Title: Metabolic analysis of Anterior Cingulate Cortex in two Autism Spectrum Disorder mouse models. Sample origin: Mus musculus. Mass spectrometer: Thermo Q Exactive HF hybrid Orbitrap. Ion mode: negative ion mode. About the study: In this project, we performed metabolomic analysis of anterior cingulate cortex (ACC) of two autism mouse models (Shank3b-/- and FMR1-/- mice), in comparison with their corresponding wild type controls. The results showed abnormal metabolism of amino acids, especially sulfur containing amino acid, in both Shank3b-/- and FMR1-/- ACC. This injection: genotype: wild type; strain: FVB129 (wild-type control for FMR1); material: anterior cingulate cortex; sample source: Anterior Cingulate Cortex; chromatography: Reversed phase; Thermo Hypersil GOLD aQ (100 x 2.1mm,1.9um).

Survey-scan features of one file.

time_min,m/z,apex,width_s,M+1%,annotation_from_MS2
0.11,116.929,4.8e6,1,-,
0.11,115.921,3.2e6,1,10,
0.11,162.894,2.5e6,1,-,
0.11,160.893,1.7e6,2,-,
0.11,159.895,1.7e6,1,-,
0.11,156.896,1.6e6,1,-,
0.39,116.929,1.2e6,2,-,
0.49,116.929,1.6e6,1,-,
0.49,115.921,1.2e6,1,-,
0.52,158.894,1.3e6,2,-,
0.52,116.929,1.2e7,1,-,
0.52,160.936,5.5e6,2,-,
0.52,162.894,3.5e6,1,-,
0.52,158.940,2.6e6,2,-,
0.52,142.925,2.3e6,2,-,
0.52,159.895,2.3e6,1,-,
0.52,156.895,2.2e6,1,-,
0.52,159.940,1.5e6,2,-,
0.52,118.925,1.5e6,2,-,
0.52,164.896,1.4e6,1,-,
0.52,161.895,1.3e6,2,-,
0.52,218.032,1.3e6,2,-,
0.52,117.929,1.3e6,1,-,
0.53,235.974,2.6e8,1,5,
0.53,234.976,1.3e8,1,-,
0.53,236.972,4.6e7,1,-,
0.53,191.984,7.4e6,1,-,
0.53,238.969,6.2e6,1,-,
0.53,177.969,4.3e6,7,-,
0.53,221.959,4.2e6,1,-,
0.53,208.951,3.2e6,4,-,
0.53,174.955,1.7e6,33,-,
0.55,115.921,1.0e7,2,-,
0.55,160.936,2.2e6,11,-,
0.55,141.017,2.1e6,33,5,
0.55,101.061,1.4e6,33,6,
0.55,316.980,1.2e6,6,-,
0.56,271.941,2.3e6,9,3,
0.56,447.904,1.6e6,4,-,
0.56,211.920,1.2e6,6,-,
0.73,160.936,1.4e6,2,-,
0.86,284.268,1.5e6,769,-,
0.90,283.265,7.7e6,769,-,
0.92,160.936,1.7e6,12,-,
0.99,160.936,1.8e6,4,-,
1.05,160.936,2.1e6,7,-,
1.07,116.929,1.1e7,17,-,
1.07,369.000,2.2e6,5,8,C7H15O13P2-
1.07,194.906,1.9e6,5,-,
1.07,395.907,1.9e6,4,-,
1.07,399.011,1.5e6,5,9,C8H17O14P2-
1.09,338.989,2.7e7,5,7,C6H13O12P2-
1.09,303.084,7.5e6,5,12,spaglumic acid; C11H16N2O8 [M-H]-
1.09,285.073,6.1e6,5,11,
1.09,158.940,2.9e6,6,-,
1.09,216.854,1.4e6,5,-,
1.09,363.879,1.2e6,4,-,
1.10,306.961,3.5e6,4,-,
1.10,307.959,2.6e6,4,-,
1.10,246.940,2.2e6,4,5,
1.10,403.010,1.7e6,4,19,
1.10,308.956,1.2e6,4,10,
1.13,273.967,1.9e7,3,10,
1.13,275.089,9.9e6,5,10,
1.13,184.986,3.7e6,5,-,
1.13,290.980,3.5e6,3,-,
1.13,266.901,2.7e6,4,-,
1.13,289.982,1.9e6,4,-,
1.13,232.940,1.5e6,4,-,
1.13,421.989,1.3e6,3,-,
1.13,161.007,1.2e6,3,-,
1.14,133.015,3.5e7,7,4,
1.14,130.051,1.0e7,3,5,
1.14,275.022,8.9e6,3,-,
1.14,268.917,3.7e6,3,-,
1.14,138.971,2.4e6,3,-,
1.14,349.023,2.4e6,3,-,
1.14,166.976,2.3e6,4,-,
1.14,284.912,2.0e6,4,-,
1.14,333.028,1.7e6,3,-,
1.14,328.937,1.4e6,2,-,
1.14,112.938,1.3e6,3,-,
1.14,152.987,1.3e6,4,-,
1.14,331.948,1.2e6,3,-,
1.15,259.023,1.5e7,4,6,
1.15,196.895,8.1e6,4,-,
1.15,115.004,5.8e6,7,4,
1.15,178.885,5.8e6,4,-,
1.15,289.034,1.7e6,4,-,
1.15,213.909,1.4e6,4,-,
1.16,174.041,2.4e8,6,7,
1.16,191.020,1.5e7,7,6,Citric acid; C6H8O7 [M-H]-
1.16,194.947,1.0e7,3,-,
1.16,176.936,7.5e6,3,-,
1.16,294.000,5.2e6,4,-,
1.16,229.012,4.5e6,4,5,C5H10O8P-
1.16,314.906,4.0e6,3,-,
1.16,168.991,2.8e6,3,-,
1.16,237.989,2.4e6,4,-,
1.16,289.116,2.2e6,4,9,
1.16,371.071,2.2e6,3,14,
1.16,156.031,2.1e6,6,-,
1.16,173.010,1.8e6,4,-,
1.16,286.925,1.7e6,3,-,
1.16,248.969,1.7e6,4,-,
1.16,357.000,1.6e6,3,-,
1.16,378.982,1.3e6,4,-,
1.16,300.941,1.3e6,3,-,
1.17,140.012,7.5e6,5,-,
1.17,216.929,5.8e6,3,-,
1.17,266.005,4.3e6,4,-,
1.17,425.082,4.2e6,5,16,
1.17,251.990,3.7e6,4,-,
1.17,114.020,3.2e6,6,-,
1.17,329.061,2.9e6,4,-,
1.17,336.888,2.4e6,3,-,
1.17,244.023,2.0e6,3,-,
1.17,343.077,1.9e6,4,-,C11H16N2NaO9-
1.17,259.971,1.8e6,4,-,
1.17,287.050,1.8e6,4,-,
1.17,232.903,1.8e6,4,-,
1.17,315.082,1.6e6,4,-,
1.17,198.918,1.5e6,3,-,
1.17,111.009,1.4e6,5,-,
1.17,330.880,1.4e6,3,-,
1.17,352.862,1.3e6,3,-,
1.18,146.046,7.8e7,5,5,C5H8NO4-
1.18,132.031,7.1e7,5,4,
1.18,128.036,6.3e6,5,5,
1.18,301.066,3.2e6,4,-,
1.18,168.028,2.9e6,5,-,
1.18,565.049,2.6e6,5,17,Uridine diphosphate glucose; C15H24N2O17P2 [M-H]-
1.18,242.081,2.2e6,5,-,
1.18,178.973,2.2e6,5,-,
1.18,287.988,1.8e6,3,-,
1.18,303.961,1.5e6,4,-,
1.18,363.926,1.5e6,4,-,
1.18,281.979,1.2e6,4,-,
1.20,243.967,5.4e6,4,-,
1.20,293.043,3.0e6,4,-,
1.20,147.030,2.8e6,4,-,
1.20,168.044,2.7e6,4,-,C4H11NO4P-
1.20,279.028,2.7e6,4,-,
1.20,129.020,2.5e6,6,7,
1.20,259.941,2.1e6,4,-,
1.20,154.929,1.9e6,4,-,
1.20,221.985,1.6e6,8,-,
1.20,204.005,1.5e6,3,-,
1.20,321.038,1.3e6,4,17,
1.20,379.900,1.2e6,3,-,
1.20,161.046,1.2e6,5,-,
1.21,124.008,1.1e8,4,2,
1.21,134.895,2.8e7,4,-,
1.21,175.025,2.7e7,3,6,C6H7O6-
1.21,179.057,1.8e7,5,6,
1.21,215.033,1.4e7,3,6,
1.21,271.005,1.1e7,3,-,C4H12N2NaO6S2-
1.21,239.078,1.1e7,5,9,
1.21,136.892,8.8e6,3,-,
1.21,286.979,6.1e6,4,-,
1.21,135.030,4.9e6,4,-,
1.21,181.967,4.6e6,4,-,
1.21,135.895,2.8e6,3,-,
1.21,249.023,1.6e6,3,-,C4H13N2O6S2-
1.21,183.964,1.5e6,4,-,
1.21,309.017,1.5e6,3,-,
1.21,225.062,1.4e6,5,-,
1.21,406.939,1.4e6,3,-,
1.21,131.047,1.3e6,4,-,
1.23,145.062,3.7e7,4,4,
1.23,102.056,7.7e6,5,5,
1.23,127.052,2.5e6,5,-,C5H7N2O2-
1.23,104.036,2.5e6,5,-,
1.23,197.940,2.1e6,4,-,
1.23,142.999,1.8e6,4,-,
1.23,203.021,1.6e6,4,-,
1.23,606.076,1.5e6,4,22,
1.23,208.985,1.5e6,4,-,
1.24,292.059,3.3e6,4,8,
1.24,118.051,3.0e6,4,-,
1.24,308.100,2.3e6,5,13,
1.24,308.033,2.1e6,4,-,
1.24,206.011,1.9e6,6,-,
1.24,184.060,1.5e6,7,-,
1.24,174.003,1.4e6,5,-,
1.24,277.074,1.4e6,3,-,
1.24,313.114,1.2e6,4,-,
1.26,257.076,5.1e6,4,9,
1.26,236.022,4.1e6,4,-,
1.26,269.089,3.7e6,4,-,
1.26,230.065,2.6e6,4,-,
1.26,251.996,2.4e6,4,-,
1.26,227.066,2.4e6,6,-,
1.26,273.050,1.8e6,4,-,
1.26,146.984,1.6e6,4,-,
1.26,216.050,1.4e6,4,-,
1.27,201.039,4.3e7,4,5,
1.27,217.013,1.3e7,4,6,
1.27,171.028,1.1e7,6,5,
1.27,187.002,3.1e6,5,-,
1.27,214.070,1.4e6,5,23,
1.27,200.055,1.2e6,7,-,
1.32,130.063,1.6e7,4,4,
1.32,242.077,1.1e7,3,6,
1.32,258.050,4.7e6,4,7,
1.32,298.114,1.9e6,4,-,
1.32,277.060,1.6e6,4,-,
1.32,381.092,1.5e6,4,-,
1.32,293.034,1.4e6,3,-,
1.32,294.069,1.4e6,5,-,
1.32,314.088,1.3e6,3,-,
1.32,283.114,2.2e7,4,8,
1.32,128.036,2.0e7,4,5,C5H6NO3-
1.32,212.066,1.8e7,5,6,
1.32,299.088,1.7e7,4,8,
1.32,228.040,9.6e6,5,6,C4H11N3O6P-
1.32,281.088,4.4e6,3,-,
1.32,297.062,3.0e6,4,-,
1.32,452.141,2.9e6,3,-,
1.32,189.058,2.3e6,4,-,
1.32,468.114,2.2e6,3,-,
1.32,479.069,1.9e6,4,12,
1.32,240.050,1.8e6,3,-,
1.32,408.021,1.7e6,6,11,
1.32,198.050,1.7e6,5,-,
1.32,310.043,1.6e6,5,7,
1.32,112.052,1.4e6,9,-,
1.32,463.095,1.3e6,4,-,
1.32,392.047,1.3e6,5,11,
1.32,154.063,1.3e6,7,-,
1.32,436.166,1.2e6,3,-,
1.34,114.056,6.0e6,4,5,
1.34,210.039,2.5e6,4,7,
1.34,267.108,1.2e6,3,-,
1.34,490.024,1.2e6,6,16,
1.34,226.013,1.2e6,4,10,
1.35,196.060,1.4e6,4,-,
1.37,167.022,1.2e6,4,-,Uric acid; C5H4N4O3 [M-H]-
1.38,129.020,1.4e6,6,-,
1.40,141.017,4.1e7,15,4,
1.40,116.072,5.5e6,8,5,
1.40,320.998,2.6e6,9,9,
1.40,336.972,2.6e6,9,10,
1.40,223.021,2.5e6,12,6,
1.40,238.995,2.1e6,12,8,
1.40,418.975,2.0e6,8,12,
1.40,198.075,2.0e6,7,7,
1.40,434.949,1.9e6,8,11,
1.40,403.001,1.2e6,8,14,
1.40,305.024,1.2e6,9,9,
1.40,214.049,1.2e6,7,-,
1.41,156.991,2.2e7,15,4,
1.41,127.002,2.8e6,14,-,
1.41,142.976,1.3e6,13,-,
1.43,415.955,1.5e6,12,-,
1.43,513.932,1.2e6,9,38,
1.43,431.929,1.2e6,12,26,
1.46,317.977,1.9e6,18,-,
1.46,333.951,1.5e6,17,-,
1.46,332.954,1.2e6,17,-,
1.51,130.945,1.2e6,7,-,
1.52,115.921,7.2e6,18,-,
1.55,111.020,4.1e6,4,4,
1.56,116.929,8.0e6,11,-,
1.71,160.936,4.9e6,9,-,
1.74,148.044,2.2e6,11,-,
1.75,160.936,5.2e6,2,-,
1.77,160.936,5.2e6,1,-,
1.91,180.067,6.1e6,12,9,Tyrosine; C9H11NO3 [M-H]-
1.91,238.913,1.2e6,66,-,
1.95,116.929,1.6e7,24,-,
1.96,251.970,2.4e6,13,-,
1.98,250.973,1.7e6,13,-,
1.98,135.032,2.4e7,9,5,
1.98,151.027,9.1e6,12,-,
1.98,160.936,4.7e6,2,-,
1.99,116.929,1.6e7,2,-,
2.06,160.936,4.8e6,4,-,
2.12,130.088,7.8e6,8,-,
2.14,160.936,4.9e6,6,-,
2.15,243.063,2.9e6,15,-,
2.17,160.936,4.6e6,1,-,
2.20,235.974,2.8e7,489,-,
2.20,236.972,6.3e6,479,-,
2.20,160.936,4.4e6,2,-,
2.20,369.926,1.6e6,314,-,
2.20,370.923,1.6e6,317,-,
2.23,234.976,1.7e7,485,-,
2.26,130.088,1.6e7,2,-,
2.26,116.929,1.5e7,17,-,
2.26,160.936,4.7e6,3,-,
2.30,130.088,2.2e7,5,6,
2.30,116.929,1.6e7,143,-,
2.30,160.936,4.6e6,6,-,
2.30,115.921,4.3e6,18,11,
2.30,117.929,1.8e6,713,-,
2.30,307.048,2.5e6,8,5,
2.48,177.969,1.3e6,322,-,
2.54,160.936,3.3e6,5,-,
2.67,160.936,3.2e6,17,-,
2.98,160.936,3.2e6,4,-,
3.05,160.936,3.3e6,4,-,
3.11,160.936,3.1e6,2,-,
3.23,267.074,2.9e7,24,10,
3.23,160.936,3.2e6,7,-,
3.23,194.906,1.9e6,42,-,
3.29,160.936,2.9e6,3,-,
3.37,160.936,2.9e6,4,-,
3.46,160.936,2.8e6,2,-,
3.47,282.085,2.7e6,25,11,
3.49,160.936,2.6e6,2,-,
3.51,160.936,2.7e6,11,-,
3.76,160.936,2.4e6,5,-,
3.84,160.936,2.3e6,3,-,
3.93,160.936,2.6e6,4,-,
3.96,160.936,2.8e6,2,-,
4.03,160.936,3.1e6,9,-,
4.15,160.936,2.7e6,3,-,
4.20,160.936,2.6e6,3,-,
4.26,160.936,2.6e6,7,-,
4.66,160.936,3.8e6,18,-,
4.70,160.936,4.0e6,3,-,
4.72,116.929,1.6e7,29,-,
4.72,164.072,7.0e6,13,9,C9H10NO2-
4.75,160.936,4.3e6,3,-,
4.78,160.936,4.5e6,4,-,
4.85,160.936,4.5e6,5,-,
4.91,160.936,4.3e6,1,-,
4.97,160.936,4.4e6,4,-,
5.02,160.936,4.6e6,2,-,
5.04,160.936,4.6e6,2,-,
5.15,160.936,5.0e6,6,-,
5.25,160.936,5.3e6,7,-,
5.30,160.936,5.3e6,2,-,
5.30,116.929,1.5e7,13,0,
5.35,160.936,5.6e6,2,-,
5.45,116.929,1.4e7,58,-,
6.15,159.940,1.7e6,153,-,
6.15,203.083,5.6e6,6,11,
6.37,116.929,1.3e7,7,0,
6.44,115.921,7.9e6,66,-,
6.51,116.929,1.4e7,4,-,
6.51,115.921,8.8e6,6,-,
6.66,115.921,8.7e6,11,-,
6.85,116.929,1.3e7,10,-,
6.96,116.929,1.3e7,3,-,
6.98,115.921,1.0e7,16,-,
7.02,116.929,1.3e7,14,-,
7.17,159.940,1.6e6,5,-,
7.32,116.929,1.2e7,8,-,
7.34,159.940,1.6e6,72,-,
7.36,116.929,1.2e7,4,-,
7.42,116.929,1.2e7,7,-,
7.54,116.929,1.2e7,5,-,
7.79,116.929,1.2e7,14,-,
7.85,121.030,1.3e6,14,8,
7.89,116.929,1.2e7,9,-,
8.01,116.929,1.1e7,4,-,
8.28,116.929,1.2e7,23,-,
8.36,130.945,1.7e6,127,-,
8.49,116.929,1.2e7,16,0,
8.67,130.945,1.8e6,19,-,
8.67,159.940,1.6e6,16,-,
8.69,115.921,1.5e7,102,-,
8.75,116.929,1.1e7,3,-,
8.79,116.929,1.1e7,4,-,
8.93,1240.120,1.4e6,5,-,
8.94,116.929,1.3e7,16,-,
8.94,130.945,2.1e6,23,-,
8.95,200.859,5.0e6,291,-,
8.95,1239.619,2.0e6,4,25,
8.95,1239.368,1.5e6,5,119,
8.98,149.061,7.2e6,4,9,
9.11,116.929,1.2e7,22,-,
9.40,130.945,2.1e6,23,-,
9.65,130.945,2.2e6,21,-,
9.67,116.929,1.3e7,9,-,
9.68,115.921,1.8e7,76,-,
9.75,116.929,1.2e7,6,-,
9.89,130.945,2.1e6,6,-,
10.15,116.929,1.2e7,13,-,
10.17,130.945,2.2e6,15,-,
10.19,116.929,1.2e7,2,-,
10.26,116.929,1.2e7,5,-,
10.26,130.945,2.3e6,12,-,
10.32,116.929,1.2e7,2,-,
10.35,116.929,1.2e7,6,-,
10.58,116.929,1.2e7,6,-,
10.61,130.945,2.3e6,14,-,
10.70,130.945,2.4e6,11,-,
10.73,116.929,1.2e7,6,-,
10.79,143.108,1.4e6,7,8,
10.81,116.929,1.2e7,5,-,
10.81,118.925,1.3e6,12,-,
10.82,242.177,4.3e6,3,13,C13H24NO3-
10.93,130.945,2.3e6,8,-,
10.99,116.929,1.2e7,10,-,
11.01,130.945,2.4e6,2,-,
11.03,159.940,2.1e6,144,-,
11.14,115.921,2.2e7,104,-,
